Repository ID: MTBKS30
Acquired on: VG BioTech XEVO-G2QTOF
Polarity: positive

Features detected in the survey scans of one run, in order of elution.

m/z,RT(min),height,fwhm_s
122.923,11.72,1.6e2,4
457.267,11.73,4.5e2,10
254.154,11.73,3.6e2,12
240.161,11.73,3.5e2,11
246.116,11.73,1.2e2,13
365.180,11.76,2.3e2,6
363.162,11.76,2.2e2,8
231.098,11.76,1.8e2,10
149.025,11.76,1.3e2,8
337.215,11.77,1.6e2,23
637.413,11.79,4.2e2,8
146.982,11.79,2.8e2,16
391.292,11.79,1.2e2,5
429.238,11.79,1.2e2,6
100.073,11.79,1.1e2,4
254.160,11.80,2.2e2,9
140.107,11.80,2.1e2,9
236.147,11.80,1.9e2,10
399.201,11.80,1.8e2,5
275.125,11.80,1.5e2,10
289.144,11.81,4.1e2,25
254.151,11.81,2.5e2,6
565.146,11.82,2.7e2,7
279.096,11.82,1.4e2,10
399.181,11.82,1.2e2,10
102.092,11.83,1.7e2,4
149.020,11.83,1.4e2,5
471.292,11.83,1.1e2,6
130.123,11.83,1.1e2,8
365.175,11.84,3.4e2,6
251.185,11.84,2.2e2,14
565.153,11.84,2.0e2,2
321.136,11.84,1.4e2,7
787.432,11.86,2.0e2,6
792.567,11.86,1.3e2,8
363.166,11.86,1.2e2,5
427.151,11.86,1.2e2,6
367.186,11.87,2.8e2,9
335.194,11.87,2.7e2,6
425.154,11.87,2.0e2,6
100.074,11.87,1.8e2,5
457.278,11.87,1.5e2,6
191.962,11.87,1.3e2,7
525.222,11.90,1.6e2,4
88.074,11.90,1.4e2,4
129.063,11.90,1.2e2,8
399.195,11.91,1.5e2,6
335.203,11.92,3.7e2,7
200.163,11.92,2.3e2,17
112.018,11.92,1.8e2,8
236.140,11.92,1.8e2,7
184.987,11.92,1.6e2,11
200.126,11.93,4.0e2,3
240.159,11.93,3.3e2,5
409.160,11.93,1.3e2,5
369.204,11.93,1.2e2,10
969.668,11.94,2.5e2,4
425.161,11.94,1.6e2,4
385.130,11.94,1.2e2,2
353.210,11.95,2.3e2,4
383.179,11.95,1.5e2,8
882.594,11.96,2.4e2,7
772.624,11.96,2.2e2,5
121.062,11.96,1.2e2,3
925.624,11.97,3.6e2,7
236.144,11.97,2.3e2,7
122.926,11.97,1.6e2,17
429.241,11.97,1.4e2,8
349.192,11.97,1.2e2,6
749.525,11.98,3.4e2,8
793.556,11.98,3.4e2,9
354.409,11.98,2.8e2,6
504.315,11.98,2.1e2,2
350.181,11.98,1.5e2,5
837.569,11.99,4.0e2,9
793.529,11.99,3.4e2,7
279.093,11.99,1.7e2,5
140.107,11.99,1.7e2,7
129.107,11.99,1.2e2,11
661.475,12.00,3.3e2,4
240.156,12.00,3.2e2,7
200.129,12.00,3.1e2,15
200.159,12.00,2.2e2,4
565.156,12.00,1.6e2,7
772.605,12.00,1.5e2,9
111.090,12.00,1.3e2,7
112.084,12.00,1.3e2,9
493.841,12.00,1.1e2,4
351.192,12.03,4.8e2,5
225.167,12.03,3.2e2,7
231.096,12.03,2.0e2,6
816.640,12.03,1.6e2,4
728.582,12.03,1.6e2,5
573.411,12.04,3.0e2,10
838.581,12.04,2.3e2,8
347.182,12.04,2.0e2,4
596.513,12.04,1.8e2,4
129.111,12.04,1.8e2,5
640.537,12.04,1.8e2,7
706.505,12.04,1.8e2,6
530.391,12.04,1.2e2,4
146.980,12.05,3.6e2,22
143.128,12.05,3.1e2,8
881.587,12.05,3.0e2,2
236.962,12.05,2.7e2,15
363.161,12.05,1.7e2,10
207.160,12.05,1.6e2,10
617.456,12.05,1.4e2,6
235.137,12.05,1.2e2,7
142.098,12.06,1.6e2,4
363.155,12.06,1.6e2,6
132.136,12.06,1.4e2,14
236.957,12.06,1.4e2,5
335.197,12.07,4.4e2,23
254.156,12.07,2.8e2,16
139.913,12.07,1.7e2,5
485.340,12.07,1.2e2,6
574.413,12.07,1.1e2,4
153.136,12.08,3.7e2,5
289.139,12.08,3.6e2,18
617.434,12.08,2.8e2,8
441.332,12.08,2.5e2,7
354.404,12.08,2.2e2,5
70.065,12.08,2.1e2,5
189.960,12.08,1.7e2,16
529.381,12.09,1.9e2,6
182.188,12.09,1.5e2,7
441.340,12.11,1.6e2,7
349.178,12.12,4.4e2,22
100.074,12.12,2.5e2,6
273.171,12.12,1.4e2,7
234.963,12.13,3.1e2,22
233.079,12.13,2.2e2,15
231.100,12.13,2.1e2,13
129.066,12.13,1.2e2,18
472.446,12.13,1.2e2,7
365.168,12.16,2.7e2,14
367.199,12.16,1.4e2,7
185.117,12.16,1.3e2,5
226.180,12.16,1.3e2,6
254.148,12.18,1.7e2,5
170.098,12.18,1.6e2,11
335.188,12.18,1.5e2,7
397.169,12.18,1.2e2,7
379.150,12.18,1.2e2,7
425.149,12.18,1.2e2,8
367.185,12.19,3.2e2,12
236.142,12.19,2.9e2,7
225.166,12.19,2.2e2,5
136.022,12.19,2.1e2,15
207.157,12.19,2.0e2,7
235.184,12.19,1.2e2,9
121.064,12.20,1.5e2,3
284.335,12.21,1.1e2,4
240.158,12.22,3.7e2,4
184.129,12.22,2.5e2,13
225.170,12.23,1.8e2,7
275.124,12.23,1.8e2,7
422.310,12.23,1.4e2,5
413.177,12.23,1.1e2,3
728.199,12.24,1.1e2,6
289.146,12.24,3.1e2,9
381.175,12.24,1.3e2,5
102.091,12.24,1.1e2,25
363.159,12.25,3.3e2,9
233.082,12.25,1.7e2,10
112.018,12.25,1.5e2,12
275.130,12.25,1.3e2,5
525.228,12.26,1.6e2,8
351.191,12.30,3.6e2,13
236.141,12.30,2.7e2,9
184.984,12.30,2.6e2,16
198.151,12.30,1.8e2,8
207.157,12.30,1.4e2,5
354.405,12.30,1.2e2,6
200.128,12.31,3.5e2,16
234.964,12.31,3.2e2,10
365.176,12.31,3.1e2,8
367.188,12.31,2.8e2,32
231.098,12.31,2.2e2,9
353.208,12.31,1.9e2,21
122.923,12.31,1.5e2,24
337.220,12.31,1.3e2,16
354.416,12.31,1.2e2,5
235.133,12.31,1.1e2,22
281.294,12.32,1.5e2,5
60.044,12.32,1.2e2,5
143.127,12.32,3.6e2,2
565.160,12.32,1.5e2,3
226.179,12.33,1.5e2,3
240.162,12.34,2.9e2,8
337.210,12.35,1.8e2,10
143.123,12.36,3.0e2,9
146.982,12.36,2.5e2,8
381.159,12.36,1.2e2,9
289.141,12.38,3.2e2,4
233.077,12.38,1.5e2,7
365.171,12.39,3.0e2,7
351.189,12.39,2.4e2,6
225.170,12.39,2.0e2,2
279.089,12.39,1.4e2,5
383.180,12.39,1.2e2,8
236.962,12.40,3.6e2,13
369.202,12.40,1.4e2,5
338.342,12.41,1.9e2,7
189.961,12.41,1.6e2,15
337.219,12.44,1.2e2,5
537.179,12.45,2.6e2,4
184.134,12.46,4.1e2,7
240.158,12.46,2.5e2,7
198.147,12.46,1.6e2,8
429.242,12.46,1.3e2,9
289.149,12.47,2.1e2,3
354.418,12.48,1.6e2,9
706.131,12.48,1.4e2,3
275.123,12.48,1.2e2,4
336.053,12.49,1.1e2,6
102.075,12.50,1.2e2,2
536.173,12.51,3.3e2,7
231.096,12.51,1.7e2,8
335.199,12.53,3.2e2,13
187.123,12.54,2.1e2,5
565.158,12.54,1.4e2,7
559.106,12.57,2.9e2,6
565.145,12.57,2.1e2,5
70.066,12.57,2.0e2,9
182.187,12.57,1.7e2,6
235.173,12.57,1.4e2,3
143.121,12.58,2.7e2,9
200.166,12.58,2.5e2,4
129.110,12.58,2.2e2,14
347.180,12.58,1.6e2,6
240.160,12.59,3.5e2,8
142.097,12.59,1.9e2,4
428.996,12.59,1.2e2,5
130.158,12.60,4.6e2,6
225.168,12.60,3.4e2,4
236.145,12.60,2.3e2,5
110.022,12.60,2.3e2,5
198.152,12.60,1.5e2,4
112.086,12.61,2.5e2,14
200.163,12.61,1.9e2,8
136.021,12.61,1.2e2,11
363.156,12.62,1.8e2,12
116.107,12.62,1.2e2,8
351.185,12.63,2.2e2,9
365.161,12.63,1.5e2,4
207.160,12.64,1.3e2,11
337.216,12.65,1.8e2,10
235.180,12.65,1.6e2,4
429.003,12.65,1.3e2,9
198.147,12.65,1.2e2,9
365.182,12.65,1.1e2,7
335.205,12.66,2.5e2,2
381.169,12.66,1.8e2,7
353.208,12.66,1.6e2,5
102.074,12.66,1.6e2,7
254.157,12.67,3.1e2,5
236.141,12.67,2.2e2,6
367.181,12.67,1.7e2,6
113.108,12.67,1.7e2,5
182.191,12.67,1.6e2,9
89.509,12.67,1.3e2,10
70.065,12.70,2.6e2,4
100.074,12.70,2.0e2,4
235.137,12.70,1.5e2,7
170.095,12.71,3.0e2,6
158.116,12.71,2.8e2,8
184.988,12.71,2.1e2,5
111.091,12.71,1.5e2,10
200.127,12.72,2.9e2,9
234.963,12.73,4.8e2,22
122.097,12.73,1.2e2,9
351.193,12.74,2.9e2,6
129.064,12.74,1.8e2,2
183.984,12.74,1.6e2,4
236.138,12.74,1.2e2,3
422.304,12.74,1.1e2,6
429.241,12.76,1.5e2,7
183.965,12.79,3.9e2,4
118.085,12.79,1.6e2,5
132.531,12.81,4.8e2,5
113.102,12.81,4.4e2,6
99.512,12.81,3.9e2,5
153.957,12.81,3.7e2,5
167.013,12.81,3.4e2,4
190.979,12.81,3.3e2,7
92.503,12.81,3.3e2,4
143.979,12.81,3.0e2,5
196.991,12.81,2.4e2,5
160.981,12.81,2.3e2,6
100.509,12.81,2.2e2,4
286.910,12.81,1.7e2,7
180.008,12.81,1.7e2,4
158.986,12.84,4.7e2,7
224.997,12.84,1.9e2,6
108.022,12.84,1.8e2,3
137.963,12.84,1.8e2,7
201.969,12.84,1.3e2,6
102.034,12.85,3.4e2,6
341.903,12.85,1.2e2,7
256.917,12.86,3.6e2,4
91.500,12.86,3.3e2,2
154.968,12.86,3.3e2,5
125.962,12.86,1.6e2,3
241.889,12.86,1.4e2,3
193.008,12.86,1.3e2,4
158.002,12.87,4.5e2,2
242.983,12.87,1.6e2,4
130.006,12.87,1.5e2,7
149.988,12.88,4.7e2,6
140.951,12.88,3.4e2,1
113.963,12.88,2.8e2,3
127.969,12.88,2.2e2,3
188.980,12.88,2.0e2,2
137.988,12.88,1.5e2,4
241.879,12.88,1.3e2,3
200.969,12.88,1.3e2,2
196.994,12.89,2.3e2,3
108.961,12.89,1.9e2,4
98.512,12.89,1.8e2,2
143.037,12.89,1.7e2,1
176.953,12.89,3.7e2,2
137.966,12.89,1.9e2,8
174.960,12.90,2.8e2,3
154.964,12.90,1.7e2,1
183.962,12.90,1.5e2,3
125.965,12.91,2.7e2,2
202.952,12.91,2.1e2,3
146.980,12.91,1.6e2,3
286.905,12.91,1.5e2,1
161.981,12.91,1.9e2,7
238.945,12.91,1.4e2,2
249.913,12.92,2.5e2,2
284.910,12.92,4.2e2,3
258.884,12.92,3.0e2,3
354.852,12.92,2.2e2,1
253.912,12.92,2.2e2,2
243.882,12.92,2.2e2,1
115.964,12.92,1.1e2,2
353.836,12.92,3.1e2,2
255.923,12.92,1.8e2,2
313.813,12.92,1.8e2,1
280.912,12.92,1.6e2,4
249.908,12.92,1.4e2,2
171.148,12.92,1.4e2,2
144.980,12.93,4.2e2,7
341.809,12.93,2.8e2,3
147.931,12.93,2.1e2,2
249.920,12.93,1.5e2,2
157.999,12.93,1.3e2,6
165.984,12.93,4.4e2,5
213.890,12.93,2.5e2,5
151.981,12.93,1.4e2,5
285.913,12.93,1.2e2,6
253.902,12.93,1.1e2,3
255.915,12.94,1.9e2,3
154.971,12.94,1.9e2,2
130.010,12.94,1.8e2,3
213.886,12.94,1.8e2,6
124.959,12.94,1.4e2,2
223.991,12.94,3.4e2,8
125.964,12.94,2.1e2,5
178.987,12.94,1.6e2,7
112.518,12.95,2.8e2,5
274.860,12.95,1.7e2,7
91.503,12.95,1.6e2,9
190.957,12.95,1.4e2,5
102.013,12.95,1.2e2,5
283.913,12.96,2.6e2,8
158.003,12.96,2.0e2,14
274.854,12.96,1.8e2,6
280.919,12.96,1.6e2,7
141.984,12.96,1.3e2,4
146.976,12.96,1.2e2,9
149.989,12.99,2.6e2,6
137.985,12.99,2.2e2,5
181.985,12.99,1.5e2,7
149.931,13.00,1.4e2,10
109.022,13.02,2.9e2,4
183.969,13.02,1.6e2,5
156.964,13.02,1.6e2,5
242.983,13.02,1.4e2,7
274.870,13.02,1.2e2,3
109.523,13.02,1.1e2,12
283.918,13.02,1.1e2,8
186.981,13.03,4.4e2,14
202.950,13.03,4.1e2,7
180.992,13.03,2.8e2,6
172.957,13.03,2.3e2,7
152.994,13.03,1.8e2,10
154.967,13.04,3.5e2,17
193.932,13.04,1.4e2,4
159.967,13.05,4.6e2,12
241.880,13.05,4.5e2,5
186.951,13.05,3.9e2,8
143.954,13.05,2.5e2,10
90.009,13.05,1.9e2,9
199.986,13.07,3.4e2,9
111.983,13.07,2.6e2,6
